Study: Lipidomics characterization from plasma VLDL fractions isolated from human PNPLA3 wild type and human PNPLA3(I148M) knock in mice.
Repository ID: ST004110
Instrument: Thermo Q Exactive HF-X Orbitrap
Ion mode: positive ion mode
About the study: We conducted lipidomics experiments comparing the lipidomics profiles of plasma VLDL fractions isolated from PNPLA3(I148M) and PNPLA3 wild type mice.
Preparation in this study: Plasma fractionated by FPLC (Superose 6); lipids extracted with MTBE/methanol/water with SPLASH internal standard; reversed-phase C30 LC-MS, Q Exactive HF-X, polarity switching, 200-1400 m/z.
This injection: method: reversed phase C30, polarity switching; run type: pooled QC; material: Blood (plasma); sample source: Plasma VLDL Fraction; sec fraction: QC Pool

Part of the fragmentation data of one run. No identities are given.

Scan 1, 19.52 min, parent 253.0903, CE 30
| m/z | rel. int. |
|---|---|
| 63.0737 | 76 |
| 83.0577 | 67 |
| 85.0315 | 70 |
| 121.9661 | 75 |
| 126.8663 | 72 |
| 144.9648 | 82 |
| 214.2720 | 76 |
| 253.0903 | 999 |

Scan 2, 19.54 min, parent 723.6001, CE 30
| m/z | rel. int. |
|---|---|
| 73.0486 | 15 |
| 82.8911 | 17 |
| 83.0606 | 19 |
| 93.8813 | 15 |
| 139.1151 | 15 |
| 311.7768 | 16 |
| 461.1060 | 19 |
| 492.4339 | 19 |
| 495.2641 | 28 |
| 660.0104 | 19 |
| 672.7089 | 19 |
| 700.7251 | 29 |
| 723.5991 | 999 |

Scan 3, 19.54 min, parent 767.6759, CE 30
| m/z | rel. int. |
|---|---|
| 81.0702 | 31 |
| 83.0608 | 999 |
| 88.9182 | 25 |
| 89.0880 | 27 |
| 111.0918 | 32 |
| 131.0244 | 27 |
| 140.8783 | 27 |
| 145.8117 | 25 |
| 156.8848 | 31 |
| 161.8638 | 26 |
| 180.0115 | 26 |
| 210.1134 | 122 |
| 210.1268 | 338 |
| 210.1361 | 48 |
| 322.3787 | 33 |
| 386.3407 | 63 |
| 604.3387 | 31 |
| 686.1786 | 30 |

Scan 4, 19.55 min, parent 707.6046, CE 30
| m/z | rel. int. |
|---|---|
| 57.0704 | 80 |
| 69.0452 | 200 |
| 69.9649 | 70 |
| 71.0863 | 93 |
| 75.0266 | 97 |
| 108.1397 | 75 |
| 128.1349 | 77 |
| 146.8844 | 79 |
| 167.0554 | 102 |
| 205.9914 | 76 |
| 236.2995 | 75 |
| 266.3083 | 84 |
| 321.0764 | 82 |
| 349.0761 | 79 |
| 388.1295 | 86 |
| 475.3559 | 76 |
| 552.4496 | 78 |
| 707.6013 | 999 |

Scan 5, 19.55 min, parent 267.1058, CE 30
| m/z | rel. int. |
|---|---|
| 120.0638 | 53 |
| 137.0944 | 52 |
| 183.0919 | 67 |
| 207.1380 | 58 |
| 249.0951 | 83 |
| 267.1060 | 999 |

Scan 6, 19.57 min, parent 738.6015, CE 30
| m/z | rel. int. |
|---|---|
| 55.0264 | 303 |
| 57.0705 | 367 |
| 81.0701 | 342 |
| 83.0858 | 600 |
| 85.1017 | 340 |
| 95.0857 | 764 |
| 97.1013 | 450 |
| 135.1166 | 464 |
| 147.1164 | 511 |
| 161.1326 | 663 |
| 308.8013 | 337 |
| 369.3503 | 999 |
| 491.1685 | 321 |
| 700.4293 | 333 |

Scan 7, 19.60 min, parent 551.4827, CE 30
| m/z | rel. int. |
|---|---|
| 57.0106 | 469 |
| 57.0705 | 588 |
| 58.9446 | 472 |
| 60.9714 | 501 |
| 75.0265 | 609 |
| 93.0368 | 768 |
| 95.0859 | 981 |
| 97.1013 | 777 |
| 118.0792 | 462 |
| 149.8415 | 479 |
| 204.9032 | 596 |
| 213.9495 | 568 |
| 236.2721 | 503 |
| 267.3323 | 521 |
| 292.9498 | 527 |
| 353.0661 | 513 |
| 383.1403 | 695 |
| 495.2651 | 999 |

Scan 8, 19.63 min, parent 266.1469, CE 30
| m/z | rel. int. |
|---|---|
| 209.9953 | 442 |
| 210.0079 | 968 |
| 221.1257 | 999 |
| 238.2275 | 87 |
| 240.9271 | 82 |
| 266.1473 | 978 |

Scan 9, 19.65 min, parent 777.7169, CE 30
| m/z | rel. int. |
|---|---|
| 57.0705 | 68 |
| 69.0453 | 40 |
| 81.0703 | 36 |
| 89.0599 | 40 |
| 91.0576 | 39 |
| 95.0856 | 49 |
| 97.0763 | 999 |
| 97.1013 | 38 |
| 100.1118 | 35 |
| 102.9844 | 34 |
| 158.9585 | 30 |
| 345.7282 | 35 |
| 381.3829 | 105 |
| 389.1138 | 34 |
| 431.3504 | 34 |
| 645.6291 | 35 |

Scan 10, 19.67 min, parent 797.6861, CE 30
| m/z | rel. int. |
|---|---|
| 97.0762 | 999 |

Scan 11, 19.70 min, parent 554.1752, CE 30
| m/z | rel. int. |
|---|---|
| 64.0818 | 88 |
| 73.0472 | 129 |
| 98.0475 | 63 |
| 145.0303 | 71 |
| 158.1720 | 77 |
| 161.8571 | 69 |
| 210.2208 | 999 |
| 210.2343 | 195 |
| 210.2439 | 106 |
| 223.0640 | 120 |
| 225.8920 | 72 |
| 285.0093 | 145 |
| 299.0605 | 75 |
| 355.0692 | 179 |
| 358.9280 | 76 |
| 462.8349 | 77 |

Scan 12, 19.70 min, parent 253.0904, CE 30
| m/z | rel. int. |
|---|---|
| 59.0132 | 63 |
| 70.0416 | 60 |
| 81.0702 | 78 |
| 87.9116 | 75 |
| 185.9038 | 120 |
| 229.8932 | 83 |
| 248.1357 | 79 |
| 253.0899 | 999 |

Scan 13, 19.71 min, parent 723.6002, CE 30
| m/z | rel. int. |
|---|---|
| 57.0705 | 14 |
| 67.0545 | 16 |
| 69.0452 | 18 |
| 89.0601 | 15 |
| 91.0622 | 14 |
| 93.0367 | 19 |
| 103.8615 | 13 |
| 109.9541 | 14 |
| 145.1566 | 14 |
| 161.9759 | 16 |
| 189.8555 | 16 |
| 256.1392 | 15 |
| 305.2968 | 19 |
| 603.7565 | 15 |
| 656.0566 | 18 |
| 700.5027 | 32 |
| 723.5990 | 999 |

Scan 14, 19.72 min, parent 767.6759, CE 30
| m/z | rel. int. |
|---|---|
| 56.0501 | 25 |
| 57.0706 | 26 |
| 83.0607 | 999 |
| 146.0724 | 25 |
| 184.9283 | 24 |
| 210.1202 | 328 |
| 386.3404 | 57 |

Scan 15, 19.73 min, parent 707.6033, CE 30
| m/z | rel. int. |
|---|---|
| 57.0704 | 76 |
| 61.9891 | 78 |
| 69.0453 | 174 |
| 71.0859 | 106 |
| 75.0266 | 70 |
| 83.0858 | 106 |
| 84.8961 | 70 |
| 95.0858 | 119 |
| 161.8615 | 74 |
| 167.0546 | 75 |
| 203.8247 | 78 |
| 213.8394 | 96 |
| 300.9985 | 79 |
| 399.1541 | 83 |
| 446.3726 | 85 |
| 491.2917 | 91 |
| 671.2562 | 82 |
| 707.5993 | 999 |

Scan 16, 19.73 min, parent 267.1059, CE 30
| m/z | rel. int. |
|---|---|
| 50.9004 | 45 |
| 54.0411 | 39 |
| 75.8881 | 45 |
| 95.8868 | 40 |
| 97.0249 | 42 |
| 104.1133 | 45 |
| 107.8619 | 47 |
| 183.0914 | 74 |
| 211.0088 | 158 |
| 211.0213 | 381 |
| 220.2808 | 42 |
| 222.1289 | 57 |
| 243.1350 | 39 |
| 249.0954 | 79 |
| 256.2720 | 47 |
| 267.1057 | 999 |

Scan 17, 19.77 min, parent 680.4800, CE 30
| m/z | rel. int. |
|---|---|
| 52.0137 | 205 |
| 100.1123 | 616 |
| 222.2509 | 225 |
| 241.9347 | 245 |
| 283.7102 | 227 |
| 313.3617 | 226 |
| 333.3505 | 234 |
| 382.3866 | 492 |
| 397.3789 | 292 |
| 398.3809 | 607 |
| 434.4308 | 266 |
| 495.2649 | 999 |
| 551.3257 | 390 |
| 591.0909 | 261 |

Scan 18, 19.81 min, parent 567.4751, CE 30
| m/z | rel. int. |
|---|---|
| 54.0028 | 56 |
| 54.0676 | 57 |
| 69.0453 | 223 |
| 93.0371 | 88 |
| 101.8726 | 57 |
| 108.9664 | 59 |
| 150.9559 | 62 |
| 162.0434 | 69 |
| 168.9072 | 53 |
| 210.0783 | 999 |
| 244.2268 | 62 |
| 310.3127 | 62 |
| 450.7878 | 66 |
| 567.4782 | 831 |

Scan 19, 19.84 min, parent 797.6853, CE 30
| m/z | rel. int. |
|---|---|
| 56.0501 | 21 |
| 85.1015 | 21 |
| 95.0857 | 21 |
| 97.0763 | 999 |
| 113.1075 | 27 |

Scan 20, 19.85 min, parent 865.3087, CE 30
| m/z | rel. int. |
|---|---|
| 71.0859 | 863 |
| 86.8817 | 653 |
| 116.8985 | 715 |
| 139.8979 | 773 |
| 162.0562 | 723 |
| 210.8416 | 800 |
| 315.9316 | 760 |
| 381.9469 | 766 |
| 700.9141 | 999 |
| 702.3420 | 779 |

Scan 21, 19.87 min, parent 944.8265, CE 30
| m/z | rel. int. |
|---|---|
| 71.0860 | 394 |
| 73.0653 | 407 |
| 81.0702 | 552 |
| 88.0761 | 330 |
| 90.0916 | 508 |
| 95.0858 | 999 |
| 97.1014 | 311 |
| 116.1069 | 884 |
| 120.8567 | 450 |
| 128.0522 | 321 |
| 222.2152 | 296 |
| 333.7847 | 304 |
| 686.9819 | 414 |
| 701.6486 | 475 |

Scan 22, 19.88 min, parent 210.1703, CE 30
| m/z | rel. int. |
|---|---|
| 59.9087 | 267 |
| 74.1065 | 262 |
| 75.0444 | 366 |
| 115.1508 | 269 |
| 168.0765 | 999 |
| 176.8768 | 255 |
| 193.1335 | 601 |

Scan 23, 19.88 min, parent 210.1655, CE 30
| m/z | rel. int. |
|---|---|
| 60.0370 | 218 |
| 91.0978 | 178 |
| 96.8565 | 178 |
| 154.8199 | 208 |
| 168.0763 | 999 |

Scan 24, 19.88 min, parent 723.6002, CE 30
| m/z | rel. int. |
|---|---|
| 69.0452 | 17 |
| 71.0923 | 15 |
| 95.0860 | 15 |
| 112.9852 | 14 |
| 162.0136 | 17 |
| 212.0813 | 14 |
| 265.8440 | 15 |
| 429.1806 | 14 |
| 430.7685 | 14 |
| 551.3288 | 17 |
| 723.5994 | 999 |

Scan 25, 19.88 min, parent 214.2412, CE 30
| m/z | rel. int. |
|---|---|
| 59.0348 | 274 |
| 94.0109 | 216 |
| 107.9828 | 208 |
| 154.0861 | 257 |
| 154.1222 | 454 |
| 166.1218 | 202 |
| 191.0237 | 999 |
| 193.0226 | 216 |

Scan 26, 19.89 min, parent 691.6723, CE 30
| m/z | rel. int. |
|---|---|
| 64.0813 | 368 |
| 69.0452 | 905 |
| 69.0704 | 999 |
| 71.0859 | 467 |
| 81.0704 | 714 |
| 93.0370 | 578 |
| 95.0858 | 955 |
| 97.1016 | 703 |
| 109.1016 | 635 |
| 128.0101 | 373 |
| 139.8276 | 380 |
| 147.1165 | 482 |
| 149.1324 | 402 |
| 161.1326 | 396 |
| 182.9721 | 380 |
| 314.7163 | 385 |
| 361.1392 | 385 |
| 369.3503 | 460 |
| 407.1803 | 447 |
| 479.5812 | 452 |
| 557.2902 | 390 |

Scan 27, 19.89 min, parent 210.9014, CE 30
| m/z | rel. int. |
|---|---|
| 71.0857 | 169 |
| 105.0338 | 247 |
| 110.0087 | 193 |
| 128.0192 | 534 |
| 147.0500 | 184 |
| 149.0593 | 999 |
| 171.9578 | 168 |

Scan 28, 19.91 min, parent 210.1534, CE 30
| m/z | rel. int. |
|---|---|
| 59.0497 | 194 |
| 75.0446 | 166 |
| 75.8887 | 167 |
| 79.9104 | 156 |
| 79.9545 | 140 |
| 168.0763 | 999 |
| 193.1334 | 394 |
| 198.0217 | 168 |

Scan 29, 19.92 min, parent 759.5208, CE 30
| m/z | rel. int. |
|---|---|
| 59.0610 | 224 |
| 69.0453 | 45 |
| 71.0862 | 21 |
| 74.0970 | 27 |
| 81.0702 | 24 |
| 93.0372 | 28 |
| 95.0858 | 28 |
| 97.0763 | 999 |
| 109.1015 | 26 |
| 529.3307 | 22 |
| 699.1265 | 28 |

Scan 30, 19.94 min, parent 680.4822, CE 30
| m/z | rel. int. |
|---|---|
| 57.0706 | 379 |
| 92.9858 | 289 |
| 93.0369 | 444 |
| 100.1123 | 886 |
| 118.8807 | 305 |
| 129.9924 | 316 |
| 132.9783 | 262 |
| 381.3834 | 415 |
| 428.8718 | 318 |
| 439.2017 | 370 |
| 453.6635 | 302 |
| 458.7302 | 326 |
| 495.2647 | 999 |
| 551.3262 | 540 |
